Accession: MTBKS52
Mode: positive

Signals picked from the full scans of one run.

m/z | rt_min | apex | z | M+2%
700.810 | 0.72 | 8.9e1 | - | -
702.809 | 0.72 | 8.3e1 | - | -
701.802 | 0.72 | 7.9e1 | - | -
127.030 | 0.72 | 7.3e1 | - | -
189.105 | 0.72 | 6.2e1 | - | -
296.950 | 0.72 | 6.1e1 | - | -
112.010 | 0.73 | 3.1e2 | - | -
243.025 | 0.73 | 2.9e2 | - | -
128.025 | 0.73 | 1.6e2 | - | -
151.041 | 0.73 | 1.2e2 | - | -
415.891 | 0.73 | 1.1e2 | - | -
410.934 | 0.73 | 1.0e2 | - | -
527.888 | 0.73 | 1.0e2 | - | -
131.043 | 0.73 | 8.5e1 | - | -
112.973 | 0.73 | 8.4e1 | - | -
612.898 | 0.73 | 8.1e1 | - | -
214.924 | 0.73 | 7.8e1 | - | -
123.047 | 0.73 | 6.5e1 | - | -
184.967 | 0.74 | 1.5e2 | - | -
269.959 | 0.74 | 7.9e1 | - | -
274.882 | 0.78 | 4.7e2 | - | -
190.919 | 0.78 | 1.6e2 | - | -
528.770 | 0.78 | 1.2e2 | - | -
276.882 | 0.78 | 1.2e2 | - | -
380.776 | 0.79 | 2.8e2 | - | -
124.929 | 0.79 | 1.8e2 | - | -
634.657 | 0.79 | 1.2e2 | - | -
718.625 | 0.79 | 9.9e1 | - | -
290.853 | 0.79 | 2.3e3 | - | -
206.888 | 0.79 | 1.4e3 | - | -
122.928 | 0.79 | 9.9e2 | - | -
292.854 | 0.79 | 7.2e2 | - | -
208.891 | 0.79 | 4.0e2 | - | -
458.780 | 0.79 | 2.7e2 | - | -
460.777 | 0.79 | 1.3e2 | - | -
291.860 | 0.79 | 8.5e1 | - | -
770.612 | 0.79 | 6.2e1 | - | -
708.613 | 0.80 | 1.1e2 | - | -
196.881 | 0.80 | 1.0e2 | - | -
208.978 | 0.81 | 8.0e2 | - | -
112.900 | 0.81 | 5.9e2 | - | -
204.878 | 0.82 | 2.8e2 | - | -
171.022 | 0.83 | 3.6e2 | - | -
222.037 | 0.83 | 2.7e2 | - | -
340.813 | 0.83 | 1.2e2 | - | -
296.077 | 0.83 | 1.2e2 | - | -
446.768 | 0.84 | 8.3e1 | - | -
105.115 | 0.84 | 7.7e1 | - | -
133.066 | 0.84 | 6.8e1 | - | -
130.052 | 0.85 | 4.0e2 | 1 | -
258.118 | 0.85 | 1.9e2 | - | -
310.834 | 0.85 | 1.1e2 | - | -
148.062 | 0.85 | 5.6e2 | - | -
102.058 | 0.85 | 1.4e2 | - | -
215.025 | 0.86 | 2.9e2 | - | -
147.080 | 0.87 | 3.2e2 | - | -
219.032 | 0.87 | 2.5e2 | - | -
203.060 | 0.87 | 9.6e1 | - | -
252.981 | 0.87 | 7.6e1 | - | -
455.122 | 0.89 | 1.1e3 | 1 | 13
138.058 | 0.90 | 3.3e2 | - | -
263.021 | 0.91 | 6.6e2 | - | -
116.070 | 0.91 | 5.3e2 | - | -
264.029 | 0.91 | 8.4e1 | - | -
265.026 | 0.91 | 8.2e1 | - | -
117.078 | 0.91 | 6.3e1 | - | -
543.139 | 0.92 | 5.6e2 | 1 | -
276.127 | 0.92 | 3.8e2 | - | -
325.119 | 0.92 | 3.8e2 | - | -
490.189 | 0.92 | 2.7e2 | 1 | -
489.203 | 0.92 | 2.1e2 | - | -
161.097 | 0.92 | 1.4e2 | - | -
666.186 | 0.92 | 7.8e1 | - | -
677.197 | 0.92 | 6.6e1 | - | -
503.218 | 0.93 | 1.8e2 | - | -
247.051 | 0.93 | 1.7e2 | - | -
127.042 | 0.93 | 1.6e2 | - | -
123.059 | 0.93 | 1.2e2 | - | -
476.175 | 0.93 | 1.0e2 | - | -
514.137 | 0.93 | 8.6e1 | - | -
261.048 | 0.93 | 8.6e1 | - | -
664.213 | 0.93 | 6.2e1 | - | -
381.071 | 0.94 | 3.4e3 | - | -
382.090 | 0.94 | 8.7e2 | - | -
365.111 | 0.94 | 8.1e2 | - | -
383.088 | 0.94 | 6.8e2 | 1 | -
723.205 | 0.94 | 4.5e2 | 1 | 17
707.223 | 0.94 | 1.7e2 | - | -
384.087 | 0.94 | 1.4e2 | - | -
643.179 | 0.94 | 1.0e2 | - | -
613.163 | 0.94 | 7.4e1 | - | -
738.164 | 0.94 | 7.1e1 | - | -
475.189 | 0.94 | 6.1e1 | - | -
460.211 | 0.95 | 5.6e2 | - | -
462.205 | 0.95 | 6.7e1 | - | -
118.089 | 0.96 | 4.3e2 | - | -
859.142 | 0.96 | 9.8e1 | - | -
623.073 | 0.97 | 1.5e2 | - | -
517.017 | 0.97 | 1.4e2 | - | -
280.956 | 0.97 | 1.4e2 | - | -
242.994 | 0.98 | 6.5e2 | - | -
277.040 | 0.98 | 1.8e2 | - | -
169.021 | 0.98 | 6.6e1 | - | -
227.024 | 0.99 | 1.1e2 | - | -
276.128 | 1.23 | 6.3e1 | - | -
118.089 | 1.33 | 3.1e2 | - | -
277.039 | 1.33 | 1.3e2 | - | -
364.075 | 1.33 | 1.1e2 | - | -
217.138 | 1.33 | 9.4e1 | - | -
146.097 | 1.33 | 7.9e1 | - | -
349.079 | 1.34 | 1.5e2 | - | -
185.013 | 1.34 | 1.2e2 | - | -
150.063 | 1.42 | 1.5e2 | 1 | -
133.037 | 1.43 | 9.6e1 | - | -
242.997 | 1.50 | 2.7e2 | - | -
227.024 | 1.50 | 1.0e2 | - | -
449.983 | 1.50 | 9.5e1 | - | -
113.028 | 1.50 | 9.0e1 | - | -
143.038 | 1.50 | 8.3e1 | - | -
125.027 | 1.50 | 7.9e1 | - | -
462.988 | 1.50 | 6.9e1 | - | -
141.023 | 1.50 | 6.3e1 | - | -
169.019 | 1.51 | 2.5e2 | 1 | -
129.022 | 1.52 | 2.5e2 | 1 | -
437.984 | 1.52 | 2.4e2 | - | -
393.992 | 1.52 | 2.3e2 | 1 | -
139.006 | 1.52 | 2.1e2 | - | -
438.990 | 1.52 | 1.8e2 | - | -
230.996 | 1.52 | 8.9e1 | - | -
157.019 | 1.52 | 7.9e1 | - | -
215.025 | 1.52 | 7.7e1 | - | -
440.990 | 1.52 | 7.0e1 | - | -
111.011 | 1.53 | 6.4e1 | - | -
673.191 | 1.55 | 6.7e1 | 1 | -
337.098 | 1.56 | 2.0e2 | 2 | -
123.047 | 1.80 | 3.1e2 | 1 | -
322.090 | 1.82 | 4.3e2 | 2 | -
643.177 | 1.82 | 3.6e2 | - | -
330.070 | 1.82 | 1.8e2 | - | -
514.136 | 1.82 | 1.0e2 | - | -
323.091 | 1.82 | 8.4e1 | 2 | -
130.054 | 1.82 | 6.6e1 | - | -
332.143 | 1.83 | 1.5e2 | - | -
229.163 | 1.85 | 9.1e1 | - | -
113.040 | 1.85 | 7.5e1 | - | -
165.057 | 1.88 | 4.7e2 | - | -
136.079 | 1.88 | 2.5e2 | - | -
101.026 | 1.88 | 1.1e2 | - | -
484.124 | 1.88 | 1.1e2 | - | -
241.162 | 1.88 | 6.1e1 | - | -
182.083 | 1.89 | 6.7e2 | - | -
613.169 | 1.89 | 4.4e2 | - | -
307.087 | 1.89 | 3.2e2 | - | -
183.090 | 1.89 | 1.1e2 | - | -
307.593 | 1.89 | 1.1e2 | - | -
484.129 | 1.89 | 9.4e1 | - | -
147.048 | 1.89 | 9.0e1 | - | -
269.170 | 1.89 | 7.9e1 | - | -
166.065 | 1.89 | 7.3e1 | - | -
346.064 | 1.89 | 2.0e2 | - | -
348.078 | 1.95 | 4.2e2 | 1 | -
132.101 | 1.96 | 5.3e2 | - | -
133.111 | 1.96 | 6.7e1 | - | -
269.117 | 1.98 | 3.5e2 | - | -
270.116 | 1.98 | 6.6e1 | - | -
136.066 | 1.99 | 3.1e2 | 1 | -
780.338 | 2.02 | 6.0e1 | - | -
284.109 | 2.04 | 1.0e2 | - | -
132.098 | 2.05 | 6.9e2 | - | -
152.061 | 2.05 | 1.5e2 | - | -
133.111 | 2.05 | 1.1e2 | - | -
346.120 | 2.11 | 8.8e1 | - | -
334.172 | 2.13 | 1.1e2 | - | -
261.153 | 2.19 | 1.1e2 | - | -
160.080 | 2.26 | 1.1e2 | - | -
160.083 | 2.27 | 1.1e2 | - | -
203.144 | 2.27 | 9.4e1 | - | -
189.130 | 2.32 | 7.8e1 | - | -
217.162 | 2.39 | 7.1e1 | - | -
247.137 | 2.46 | 1.6e2 | - | -
167.096 | 2.55 | 2.8e2 | - | -
121.089 | 2.55 | 2.2e2 | - | -
103.058 | 2.55 | 7.1e1 | - | -
131.054 | 2.55 | 1.4e2 | - | -
120.077 | 2.56 | 7.6e2 | - | -
434.171 | 2.60 | 7.2e1 | - | -
141.965 | 2.60 | 7.7e1 | - | -
368.107 | 2.61 | 8.4e1 | - | -
384.123 | 2.64 | 1.3e2 | - | -
203.146 | 2.66 | 9.1e1 | - | -
281.157 | 2.67 | 1.5e2 | - | -
220.122 | 2.71 | 6.1e2 | - | -
202.116 | 2.71 | 6.2e1 | - | -
279.144 | 2.74 | 8.1e1 | - | -
404.164 | 2.77 | 6.1e1 | - | -
203.143 | 2.85 | 1.8e2 | - | -
233.157 | 2.85 | 1.4e2 | - | -
219.057 | 2.85 | 1.1e2 | - | -
231.175 | 2.90 | 7.6e1 | - | -
474.181 | 2.92 | 6.1e2 | 1 | -
